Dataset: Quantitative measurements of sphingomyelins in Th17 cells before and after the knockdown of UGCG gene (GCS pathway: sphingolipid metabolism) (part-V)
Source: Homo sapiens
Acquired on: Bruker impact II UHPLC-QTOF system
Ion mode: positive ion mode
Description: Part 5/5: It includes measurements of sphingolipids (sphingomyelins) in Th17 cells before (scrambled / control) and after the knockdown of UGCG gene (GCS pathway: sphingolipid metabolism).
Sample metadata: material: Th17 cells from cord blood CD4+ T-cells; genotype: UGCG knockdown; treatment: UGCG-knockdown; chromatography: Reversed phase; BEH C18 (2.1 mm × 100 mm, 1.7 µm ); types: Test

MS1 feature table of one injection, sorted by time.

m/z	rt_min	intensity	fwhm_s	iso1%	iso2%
512.412	0.04	6.0e3	6	-	-
413.263	0.04	5.5e3	7	-	-
402.354	0.04	5.1e3	5	-	-
600.464	0.04	5.0e3	6	-	-
400.375	0.04	5.0e3	5	-	-
302.935	0.04	4.4e3	5	-	-
644.490	0.04	4.3e3	6	-	-
815.828	0.04	4.1e3	3	-	-
976.850	0.05	6.0e3	2	-	-
429.315	0.05	6.0e3	3	-	-
649.444	0.05	5.8e3	3	-	-
615.395	0.05	5.1e3	2	-	-
1017.351	0.05	5.1e3	3	-	-
462.875	0.05	5.0e3	4	-	-
622.403	0.05	4.5e3	3	-	-
801.811	0.05	4.4e3	3	-	-
915.373	0.06	5.9e3	3	-	-
939.519	0.06	5.8e3	2	-	-
949.366	0.06	5.8e3	3	185	-
962.182	0.06	5.7e3	2	-	-
983.359	0.06	5.5e3	3	-	-
665.837	0.06	4.5e3	4	-	-
733.825	0.06	4.3e3	4	-	-
745.408	0.07	5.1e3	4	-	-
670.412	0.07	4.6e3	4	-	-
679.852	0.07	4.1e3	4	-	-
461.876	0.07	4.0e3	4	-	-
448.860	0.07	3.8e3	4	-	-
976.893	0.07	3.8e3	4	-	-
288.919	0.07	3.7e3	5	-	-
748.842	0.07	3.7e3	3	-	-
711.414	0.07	3.7e3	4	-	-
666.837	0.07	3.5e3	4	-	-
680.854	0.07	3.5e3	4	-	-
506.896	0.07	3.4e3	4	-	-
629.411	0.07	3.2e3	4	-	-
568.975	0.09	5.5e3	2	-	-
500.988	0.09	4.4e3	2	-	-
372.344	0.09	1.9e3	3	-	-
520.911	0.09	1.9e3	2	-	-
316.950	0.09	1.9e3	3	-	-
688.516	0.09	1.8e3	3	-	-
441.294	0.09	1.8e3	4	-	-
307.246	0.09	1.6e3	4	-	-
252.949	0.09	1.5e3	3	-	-
548.500	0.09	1.3e3	3	-	-
353.263	0.09	1.2e3	3	-	-
369.196	0.09	1.2e3	3	-	-
468.386	0.10	2.8e3	4	-	-
267.108	0.10	1.7e3	4	-	-
425.212	0.10	1.6e3	3	-	-
414.266	0.10	1.5e3	4	-	-
301.209	0.10	1.4e3	3	-	-
425.359	0.10	1.3e3	4	-	-
672.522	0.10	1.3e3	2	-	-
424.360	0.10	1.3e3	4	-	-
526.428	0.10	1.2e3	3	-	-
391.281	0.10	1.2e3	4	-	-
448.345	0.10	1.1e3	3	-	-
482.402	0.10	9.5e2	3	-	-
553.385	0.10	9.3e2	3	-	-
463.337	0.11	1.1e3	3	-	-
259.020	0.12	1.3e3	3	-	-
280.089	0.13	1.0e3	5	-	-
427.663	0.14	9.0e2	4	-	-
228.118	0.20	1.1e3	101	-	-
297.039	0.21	7.7e2	30	-	-
289.020	0.31	8.5e2	30	-	-
254.158	0.34	2.3e3	38	-	-
252.907	0.34	9.1e2	23	-	-
305.031	0.36	1.7e3	30	-	-
242.878	0.36	1.1e3	18	-	-
307.047	0.38	3.9e3	32	22	60
254.905	0.38	8.3e2	22	-	-
291.052	0.41	7.4e2	19	-	-
244.876	0.42	1.4e3	19	-	-
283.047	0.43	8.2e2	28	-	-
213.099	0.45	1.1e3	92	-	-
284.896	0.45	7.8e2	17	-	-
227.115	0.49	5.1e3	145	-	-
287.021	0.51	1.7e3	32	-	-
273.006	0.57	8.0e2	29	-	-
235.117	0.66	8.8e2	22	-	-
261.085	0.67	2.5e3	6	-	-
236.164	0.67	1.1e3	14	-	-
758.403	0.67	8.0e2	5	77	-
530.293	0.68	1.7e3	4	38	-
663.448	0.68	9.7e2	3	-	-
328.141	0.68	9.4e2	6	-	-
701.404	0.68	8.0e2	3	-	-
585.354	0.68	7.9e2	3	-	-
258.107	0.68	3.6e3	6	15	-
346.152	0.68	3.4e3	9	26	-
265.108	0.68	2.6e3	7	-	-
211.083	0.68	2.3e3	118	-	-
522.593	0.68	1.9e3	3	46	-
384.229	0.68	1.9e3	4	-	-
202.140	0.68	1.4e3	8	-	-
277.059	0.68	1.2e3	6	-	-
239.160	0.68	1.1e3	2	-	-
475.411	0.68	1.0e3	3	-	-
287.241	0.68	9.0e2	7	-	-
283.067	0.68	8.4e2	4	-	-
299.041	0.68	7.9e2	3	-	-
284.192	0.68	7.7e2	4	-	-
231.168	0.69	4.4e3	6	-	-
261.178	0.69	3.9e3	6	-	-
548.499	0.69	3.0e3	3	33	-
316.220	0.69	2.8e3	6	24	-
300.225	0.69	2.6e3	6	-	-
368.256	0.69	2.0e3	13	-	-
337.973	0.69	1.8e3	5	-	-
280.092	0.69	1.5e3	5	-	-
553.454	0.69	1.4e3	3	30	-
245.183	0.69	1.2e3	6	-	-
494.562	0.69	1.1e3	3	-	-
550.624	0.69	1.0e3	3	46	-
267.117	0.69	1.0e3	7	-	-
330.157	0.69	8.7e2	29	-	-
251.123	0.69	8.4e2	7	-	-
243.168	0.70	1.3e3	6	-	-
344.225	0.70	1.1e3	16	-	-
237.103	0.70	9.6e2	8	-	-
339.971	0.70	9.4e2	5	-	-
287.084	0.70	9.1e2	4	-	-
314.125	0.70	8.8e2	7	-	-
429.237	0.70	8.8e2	16	-	-
283.186	0.70	8.6e2	5	-	-
283.090	0.70	8.0e2	6	-	-
217.153	0.70	7.4e2	9	-	-
275.194	0.71	4.9e3	6	-	-
332.136	0.71	1.1e3	19	-	-
561.955	0.71	1.1e3	4	-	-
364.162	0.71	1.0e3	6	-	-
253.102	0.71	7.8e2	9	-	-
350.146	0.71	7.6e2	12	-	-
293.133	0.71	7.4e2	13	-	-
577.984	0.72	1.2e3	3	-	-
559.955	0.72	9.9e2	4	-	-
575.986	0.72	9.5e2	4	-	-
305.205	0.72	8.8e2	7	-	-
232.152	0.72	8.5e2	10	-	-
216.156	0.73	1.2e3	8	-	-
287.080	0.73	1.1e3	8	-	-
283.172	0.77	1.1e3	18	-	-
213.145	0.77	9.6e2	13	-	-
432.277	0.77	8.6e2	17	-	-
239.146	0.78	1.8e3	14	-	-
239.123	0.78	7.7e2	7	-	-
198.124	0.78	1.6e3	5	-	-
209.104	0.78	1.4e3	101	-	-
309.127	0.78	7.9e2	9	-	-
215.122	0.79	1.3e3	7	-	-
388.251	0.79	1.1e3	15	-	-
257.171	0.79	7.8e2	10	-	-
279.090	0.80	2.8e3	15	-	-
311.181	0.80	1.6e3	7	-	-
317.170	0.80	1.3e3	14	-	-
237.145	0.80	1.2e3	7	-	-
271.149	0.80	1.1e3	8	-	-
272.183	0.80	9.6e2	7	-	-
325.160	0.80	9.4e2	6	-	-
255.117	0.80	8.4e2	8	-	-
311.143	0.80	7.5e2	13	-	-
223.128	0.80	7.4e2	9	-	-
239.161	0.81	1.7e3	9	-	-
269.133	0.81	1.0e3	17	-	-
308.183	0.81	9.5e2	10	-	-
241.102	0.81	8.6e2	7	-	-
391.281	0.81	8.3e2	19	-	-
232.188	0.81	7.7e2	10	-	-
481.813	0.81	7.7e2	10	-	-
346.274	0.82	4.3e3	8	24	9
255.156	0.82	2.2e3	10	-	-
215.020	0.82	1.3e3	10	-	-
333.143	0.82	1.2e3	8	-	-
223.108	0.82	1.1e3	14	-	-
277.139	0.82	1.0e3	13	-	-
279.155	0.82	9.8e2	17	-	-
265.132	0.82	9.4e2	12	-	-
304.226	0.82	9.1e2	6	-	-
219.044	0.82	8.8e2	11	-	-
251.160	0.82	8.4e2	9	-	-
282.168	0.82	7.9e2	14	-	-
245.075	0.82	7.4e2	9	-	-
316.185	0.83	3.8e3	14	22	26
329.002	0.83	3.4e3	9	-	-
250.997	0.83	1.7e3	8	-	-
326.193	0.83	1.6e3	7	-	-
217.103	0.83	1.5e3	7	-	-
277.177	0.83	1.3e3	7	-	-
273.164	0.83	1.3e3	6	-	-
295.186	0.83	1.1e3	6	-	-
283.149	0.83	1.1e3	10	-	-
557.344	0.83	1.1e3	7	-	-
293.171	0.83	1.1e3	8	-	-
269.171	0.83	1.1e3	8	-	-
378.208	0.83	1.0e3	8	-	-
234.182	0.83	9.8e2	5	-	-
327.196	0.83	8.8e2	9	-	-
477.819	0.83	8.2e2	11	-	-
566.304	0.83	8.1e2	6	42	-
350.251	0.83	8.0e2	9	-	-
285.128	0.83	7.7e2	9	-	-
241.177	0.83	7.5e2	8	-	-
328.263	0.84	4.2e3	8	27	8
251.182	0.84	2.1e3	5	22	46
267.155	0.84	1.3e3	10	-	-
211.127	0.84	1.3e3	8	-	-
281.171	0.84	1.3e3	10	-	-
283.186	0.84	1.2e3	8	-	-
225.146	0.84	1.2e3	10	-	-
744.447	0.84	1.1e3	6	49	-
656.395	0.84	1.1e3	5	-	-
330.999	0.84	1.0e3	8	-	-
241.140	0.84	9.8e2	10	-	-
491.305	0.84	9.8e2	7	40	-
227.161	0.84	9.7e2	8	-	-
285.165	0.84	9.6e2	11	-	-
342.188	0.84	9.0e2	8	-	-
202.213	0.84	8.4e2	9	-	-
447.279	0.84	7.8e2	6	-	-
601.369	0.84	7.7e2	7	55	-
700.421	0.84	7.6e2	7	-	-
267.192	0.84	7.4e2	8	-	-
320.203	0.84	7.4e2	7	-	-
227.198	0.84	2.8e3	9	-	-
309.224	0.84	2.0e3	5	28	-
469.292	0.84	1.2e3	5	59	-
253.140	0.84	1.2e3	13	-	-
513.319	0.84	1.1e3	6	73	-
495.830	0.84	1.1e3	10	-	-
263.079	0.84	1.0e3	9	-	-
579.358	0.84	1.0e3	6	59	-
255.192	0.84	9.9e2	11	-	-
308.203	0.84	8.9e2	7	-	-
209.150	0.84	8.9e2	8	-	-
309.165	0.84	8.4e2	15	-	-
293.113	0.84	8.4e2	8	-	-
307.245	0.84	8.2e2	8	-	-
788.473	0.84	8.1e2	6	-	-
214.087	0.84	8.0e2	8	-	-
295.149	0.84	7.9e2	15	-	-
214.249	0.84	7.6e2	12	-	-
381.114	0.84	7.6e2	7	-	-
476.303	0.84	7.4e2	17	-	-
516.204	0.84	7.4e2	8	46	-
327.005	0.85	3.0e3	11	17	-
487.067	0.85	2.7e3	5	-	-
365.133	0.85	1.8e3	7	-	-
234.203	0.85	1.4e3	3	-	-
252.994	0.85	1.3e3	6	-	-
529.005	0.85	8.4e2	6	-	-
265.176	0.85	8.0e2	11	-	-
315.178	0.85	7.7e2	6	-	-
832.499	0.85	7.6e2	5	-	-
364.125	0.86	1.4e3	10	-	-
331.128	0.86	1.3e3	6	-	-
535.331	0.86	1.2e3	6	-	-
310.198	0.86	1.1e3	9	-	-
221.113	0.86	1.1e3	8	-	-
347.122	0.86	1.0e3	6	-	-
227.080	0.86	8.8e2	24	-	-
370.932	0.87	8.2e2	8	-	-
293.192	0.87	7.7e2	3	-	-
461.019	0.88	5.4e3	6	22	19
445.044	0.88	4.6e3	8	23	17
226.178	0.88	1.5e3	5	-	-
489.972	0.89	1.2e3	6	-	-
429.071	0.89	1.0e3	9	-	-
270.939	0.90	1.2e3	5	-	-
473.998	0.90	1.1e3	9	-	-
352.883	0.91	2.6e3	8	-	-
272.937	0.91	8.4e2	5	-	-
354.958	0.92	1.2e3	9	-	-
286.895	0.92	1.1e3	10	-	-
268.922	0.93	1.7e3	8	-	-
313.850	0.94	1.0e3	7	-	-
252.948	0.95	1.6e3	12	-	-
210.076	1.00	8.2e2	16	-	-
242.878	1.06	8.9e2	23	-	-
244.876	1.11	1.1e3	22	-	-
229.131	1.16	1.9e3	102	-	-
211.120	1.17	8.0e2	4	-	-
246.129	1.23	2.1e3	126	-	-
224.125	1.23	7.4e2	58	-	-
254.158	1.38	2.1e3	81	-	-
297.038	1.47	8.7e2	42	-	-
283.047	1.53	9.3e2	31	-	-
241.096	1.60	7.4e2	20	-	-
226.120	1.62	1.0e3	8	-	-
327.005	1.71	1.6e3	10	-	-
258.203	1.73	7.5e2	7	-	-
329.002	1.75	1.6e3	12	-	-
250.997	1.76	8.7e2	8	-	-
280.185	1.76	7.8e2	9	24	-
348.198	1.78	8.1e2	11	-	-
226.178	1.81	9.7e2	10	-	-
249.203	1.81	8.0e2	13	-	-
227.198	1.85	1.3e3	26	-	-
279.090	1.97	1.5e3	24	-	-
211.166	1.97	1.2e3	18	22	-
312.190	1.97	1.2e3	8	-	-
296.217	1.99	1.2e3	8	20	-
242.208	1.99	8.0e2	8	-	-
415.208	2.03	8.4e2	5	-	-
255.157	2.03	7.5e2	15	-	-
289.036	2.03	7.6e2	19	-	-
307.047	2.06	5.8e3	312	19	54
365.274	2.07	1.6e3	19	-	-
365.136	2.08	7.8e2	28	-	-
307.245	2.09	2.5e3	10	26	-
333.162	2.11	8.7e2	9	-	-
316.185	2.13	1.5e3	11	-	-
332.159	2.13	2.7e3	11	-	-
276.192	2.13	1.8e3	13	-	-
329.002	2.13	1.1e3	12	-	-
399.022	2.15	2.6e3	5	-	-
401.018	2.15	1.6e3	5	-	-
427.017	2.15	1.2e3	6	25	-
410.002	2.15	7.8e2	7	-	-
402.004	2.16	1.9e3	5	23	-
381.996	2.16	9.9e2	5	-	-
303.011	2.16	9.2e2	5	-	-
310.199	2.16	8.2e2	17	-	-
400.006	2.17	3.3e3	5	-	-
214.250	2.17	8.9e2	7	-	-
327.005	2.20	1.0e3	12	-	-
230.245	2.22	1.0e3	15	-	-
272.255	2.22	9.1e2	9	-	-
310.048	2.22	7.4e2	54	-	-
306.193	2.25	2.2e3	7	-	-
330.150	2.25	8.5e2	9	-	-
289.167	2.26	5.8e3	5	21	47
533.250	2.26	2.9e3	5	27	46
531.252	2.26	2.5e3	4	32	-
541.281	2.26	1.6e3	5	32	106
227.198	2.26	1.0e3	16	-	-
265.153	2.27	1.0e3	10	-	-
462.390	2.27	7.8e2	6	44	-
222.117	2.27	7.7e2	17	-	-
348.037	2.28	7.4e2	5	-	-
308.191	2.29	1.2e3	6	-	-
249.181	2.30	1.0e3	14	-	-
535.385	2.30	1.2e3	6	42	-
279.095	2.32	1.3e3	4	32	-
251.067	2.33	9.4e2	4	-	-
298.198	2.35	1.3e3	15	-	-
350.172	2.36	1.1e3	19	-	-
295.187	2.36	8.8e2	18	-	-
325.140	2.36	9.3e2	5	-	-
342.242	2.38	8.0e2	22	34	-
343.292	2.40	2.2e3	7	-	-
309.202	2.41	2.3e3	12	-	-
341.313	2.41	1.2e3	6	31	-
310.204	2.41	8.8e2	7	-	-
335.042	2.41	8.2e2	13	-	-
381.248	2.41	3.3e3	8	21	-
365.274	2.43	1.6e3	11	-	-
299.158	2.43	9.0e2	14	-	-
315.132	2.44	1.5e3	19	-	-
294.203	2.46	5.0e3	8	24	-
277.177	2.46	4.9e3	22	23	-
221.114	2.46	4.2e3	7	-	-
203.103	2.46	1.3e3	16	-	-
352.202	2.46	1.4e3	18	-	-
380.125	2.46	8.8e2	8	-	-
248.141	2.47	8.8e2	6	-	-
306.192	2.47	8.3e2	5	-	-
433.353	2.48	1.1e3	5	43	55
370.213	2.49	1.4e3	16	-	-
655.500	2.49	1.2e3	14	-	-
289.253	2.51	5.2e3	18	-	-
409.075	2.51	3.0e3	4	26	44
347.157	2.51	1.1e3	13	35	-
464.369	2.51	7.6e2	16	-	-
302.284	2.52	2.9e3	13	29	-
354.239	2.52	2.0e3	17	26	-
391.198	2.52	1.9e3	16	31	47
719.441	2.53	1.3e3	5	65	-
588.380	2.54	3.3e3	6	44	13
290.258	2.54	7.8e2	21	-	-
697.428	2.55	1.5e3	7	76	-
848.625	2.55	7.8e2	7	51	-
653.402	2.57	2.9e3	6	73	-
675.415	2.57	1.9e3	6	90	-
631.389	2.57	3.6e3	5	72	-
360.100	2.57	1.3e3	14	-	-
654.405	2.57	9.4e2	6	40	-
587.363	2.58	5.5e3	5	61	-
609.376	2.58	4.4e3	5	75	-
244.224	2.59	1.4e3	16	-	-
269.244	2.60	1.8e3	18	-	-
281.168	2.60	9.2e2	13	-	-
266.206	2.60	8.4e2	7	-	-
543.336	2.61	6.0e3	6	68	-
521.324	2.61	5.5e3	6	65	-
351.096	2.61	1.4e3	14	-	-
313.139	2.61	9.5e2	7	-	-
1068.631	2.61	8.9e2	6	75	-
